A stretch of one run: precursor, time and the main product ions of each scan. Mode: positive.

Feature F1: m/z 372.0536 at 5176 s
283.259(5.47)|287.058(5.27)|290.019(3.45)|290.936(6.66)|312.389(3.25)|313.983(100.00)|315.028(10.50)|353.310(3.84)|354.287(8.55)|355.328(6.32)

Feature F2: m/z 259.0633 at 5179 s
156.941(39.82)|177.084(17.03)|198.103(11.57)|199.118(45.43)|201.074(21.57)|215.035(12.25)|216.982(100.00)|240.123(20.43)|241.064(53.12)|242.128(31.47)

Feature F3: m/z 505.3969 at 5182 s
420.107(7.63)|421.110(8.61)|423.189(15.48)|443.228(11.33)|445.411(31.98)|447.273(15.04)|461.319(8.00)|487.410(100.00)|488.429(20.73)|496.861(26.72)

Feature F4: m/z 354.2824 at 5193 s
102.980(100.00)|175.014(55.22)|269.051(4.70)|273.021(3.23)|294.122(5.15)|295.084(3.49)|296.106(3.80)|336.238(18.73)|337.274(29.10)

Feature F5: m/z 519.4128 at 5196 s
431.348(10.15)|433.395(9.45)|434.119(11.63)|437.075(21.99)|445.265(11.85)|459.217(32.68)|460.510(11.23)|461.240(31.21)|501.438(100.00)|502.384(18.40)

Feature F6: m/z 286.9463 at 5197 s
104.992(100.00)|177.067(25.93)

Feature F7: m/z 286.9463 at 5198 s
104.944(100.00)|205.064(19.20)|213.081(10.35)|227.121(20.67)|229.016(18.37)|243.188(7.81)|244.002(5.88)|245.032(13.90)|269.204(28.00)|270.207(5.12)

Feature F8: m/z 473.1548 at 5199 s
103.075(12.30)|104.992(7.70)|116.968(6.03)|195.035(69.27)|217.915(4.13)|237.082(49.91)|296.941(5.53)|325.164(7.00)|361.155(28.10)|417.218(100.00)

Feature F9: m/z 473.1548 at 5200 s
195.025(7.95)|237.000(100.00)|385.290(5.31)|391.122(9.34)|413.269(11.31)|415.192(7.67)|417.234(71.88)|454.436(7.93)|455.351(17.91)|456.217(10.72)

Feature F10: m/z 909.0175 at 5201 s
607.642(19.74)|625.559(24.07)|627.648(17.13)|635.582(16.60)|824.859(12.34)|848.888(12.99)|849.890(36.40)|850.964(100.00)|890.733(20.33)|891.855(26.61)

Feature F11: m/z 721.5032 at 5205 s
184.109(20.54)|597.747(17.58)|637.312(38.23)|639.669(31.98)|661.434(100.00)|662.426(30.87)|663.545(53.91)|702.776(21.47)|703.688(99.42)|704.794(32.69)

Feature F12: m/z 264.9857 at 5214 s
221.992(8.00)|222.976(100.00)|223.977(27.88)|224.978(3.34)|247.241(5.65)|264.986(76.07)

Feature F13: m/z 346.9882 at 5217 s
187.031(22.34)|262.007(27.00)|264.980(19.43)|285.083(16.52)|287.083(39.16)|289.126(37.65)|303.070(24.39)|305.191(15.16)|319.246(19.21)|329.287(100.00)

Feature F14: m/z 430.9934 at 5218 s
95.084(3.32)|98.984(100.00)|104.992(28.25)|123.116(3.55)|208.953(8.68)|210.948(3.51)|311.294(78.61)|312.296(14.95)|316.924(3.90)|344.674(3.59)

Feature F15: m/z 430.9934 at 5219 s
104.963(22.95)|237.079(21.91)|311.282(92.92)|312.305(25.27)|318.941(51.07)|320.877(100.00)|349.010(35.42)|371.094(45.46)|373.101(39.26)|413.388(75.54)

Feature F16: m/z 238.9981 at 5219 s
116.968(37.99)|117.971(16.87)|138.000(10.60)|162.000(5.18)|179.026(18.43)|180.994(7.40)|195.036(48.90)|196.039(100.00)|197.040(18.29)|238.999(24.84)

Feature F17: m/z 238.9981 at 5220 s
133.002(4.45)|178.991(53.76)|181.055(5.22)|182.157(7.97)|193.158(3.77)|194.981(46.95)|195.999(100.00)|196.988(30.81)|221.142(28.39)|222.174(9.11)

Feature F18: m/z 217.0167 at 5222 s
59.086(8.56)|111.035(3.65)|154.993(44.29)|157.034(100.00)|157.961(11.52)|173.088(58.30)|174.208(3.95)|175.072(5.42)|198.242(11.35)|199.062(51.56)

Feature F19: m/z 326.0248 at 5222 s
98.984(12.89)|174.991(3.30)|223.994(26.98)|224.978(50.88)|233.036(5.16)|249.973(12.99)|266.005(10.88)|266.986(100.00)|267.010(19.06)|267.992(6.22)

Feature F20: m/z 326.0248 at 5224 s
133.078(6.05)|197.049(8.14)|245.040(8.56)|251.023(28.81)|253.206(5.91)|266.300(6.70)|267.017(100.00)|267.954(6.35)|285.229(6.22)|309.292(26.64)

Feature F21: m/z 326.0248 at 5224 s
222.993(4.12)|223.977(7.12)|224.978(33.11)|266.005(42.60)|266.988(100.00)

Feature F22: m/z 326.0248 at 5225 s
251.187(5.94)|263.225(4.79)|265.083(9.47)|265.972(100.00)|266.988(33.94)|268.160(6.61)|282.290(4.99)|307.271(32.15)|308.246(39.99)|309.243(13.65)

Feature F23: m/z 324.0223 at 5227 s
179.057(11.51)|239.012(19.27)|263.214(14.62)|264.179(70.70)|265.096(69.92)|266.157(25.24)|282.181(12.17)|305.317(56.25)|306.281(100.00)|307.236(26.73)

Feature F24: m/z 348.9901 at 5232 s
104.992(55.35)|109.101(25.99)|142.939(23.34)|172.127(18.40)|184.985(100.00)|252.916(19.47)|261.142(25.26)|288.983(54.58)|330.199(18.24)|331.184(22.43)

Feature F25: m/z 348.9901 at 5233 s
186.974(8.85)|195.071(11.40)|261.132(9.77)|266.978(27.66)|289.168(31.23)|291.173(12.46)|307.083(12.54)|330.393(16.46)|331.189(100.00)|332.157(14.27)

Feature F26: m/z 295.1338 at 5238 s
138.000(42.30)|178.974(42.06)|179.026(100.00)|207.098(53.33)|213.011(32.16)|235.128(25.44)|237.057(34.98)|237.110(28.63)|277.138(39.72)|277.211(58.42)

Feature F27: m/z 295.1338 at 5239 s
178.993(9.37)|207.133(7.09)|235.025(18.69)|237.022(29.74)|249.118(8.83)|253.162(7.92)|259.083(11.77)|276.202(9.65)|277.137(100.00)|278.076(11.89)

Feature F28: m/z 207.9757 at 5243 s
125.028(38.13)|148.192(62.26)|151.032(71.19)|161.177(36.65)|165.181(34.42)|166.183(97.41)|166.958(77.15)|189.228(85.69)|190.171(85.89)|191.114(100.00)

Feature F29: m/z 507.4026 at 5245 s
155.159(70.53)|246.935(66.08)|364.876(97.31)|394.056(75.16)|428.488(67.96)|436.513(72.76)|439.350(69.77)|447.265(95.08)|447.406(87.87)|489.473(100.00)

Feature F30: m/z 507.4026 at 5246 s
421.879(12.93)|423.045(11.97)|425.096(24.97)|445.377(10.20)|447.185(40.95)|448.080(10.47)|449.155(17.32)|471.458(10.43)|489.361(100.00)|490.401(21.86)

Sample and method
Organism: Homo sapiens
Acquired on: LTQ Orbitrap Velos
Treatment: MERS-CoV delta35 mutant infection
Method: lipidomics, positive mode
Material: Calu-3 2B4 cells
Time: 12 hours
Project: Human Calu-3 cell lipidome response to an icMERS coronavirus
